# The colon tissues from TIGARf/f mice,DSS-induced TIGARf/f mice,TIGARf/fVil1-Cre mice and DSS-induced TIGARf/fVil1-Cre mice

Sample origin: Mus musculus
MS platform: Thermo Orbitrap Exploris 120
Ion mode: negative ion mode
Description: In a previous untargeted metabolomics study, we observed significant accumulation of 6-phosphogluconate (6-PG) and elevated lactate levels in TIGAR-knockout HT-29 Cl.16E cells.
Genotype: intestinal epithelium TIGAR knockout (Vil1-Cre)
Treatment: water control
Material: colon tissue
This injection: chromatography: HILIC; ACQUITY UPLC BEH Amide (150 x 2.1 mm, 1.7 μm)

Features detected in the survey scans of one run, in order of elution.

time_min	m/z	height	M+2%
0.96	555.2217	3.6e5	-
0.96	240.9696	3.1e5	-
0.96	758.4765	2.4e5	-
0.96	249.1131	2.4e5	-
0.96	241.1446	2.1e5	-
0.96	457.2263	8.9e5	-
0.96	611.0961	8.9e5	-
0.96	424.1774	7.2e5	-
0.96	235.1704	5.6e5	-
0.96	203.0020	3.0e5	-
0.96	218.8768	2.9e5	-
0.96	760.4909	2.5e5	-
0.96	223.9543	2.4e5	-
0.96	225.9267	2.3e5	-
0.97	580.3387	9.2e5	-
0.97	395.2439	7.5e5	-
0.97	216.8805	4.7e5	-
0.97	225.1109	4.2e5	-
0.97	89.0244	4.2e5	-
0.97	263.1653	3.8e5	-
0.97	431.2603	3.8e5	-
0.97	734.4759	2.5e5	-
0.97	217.8782	1.9e5	-
0.97	738.5080	1.0e6	-
0.97	415.2304	8.3e5	-
0.97	596.3344	7.8e5	-
0.97	418.1050	7.1e5	-
0.97	475.2372	5.5e5	-
0.97	740.5219	4.4e5	-
0.97	273.1343	2.7e5	-
0.97	75.0088	2.4e5	-
0.98	285.1347	9.0e5	-
0.98	117.9287	7.4e5	-
0.98	225.0254	7.0e5	-
0.98	240.0591	6.9e5	-
0.98	305.1590	6.7e5	-
0.98	401.0895	5.7e5	-
0.98	91.0302	5.4e5	-
0.98	445.2800	5.3e5	-
0.98	241.0564	4.8e5	-
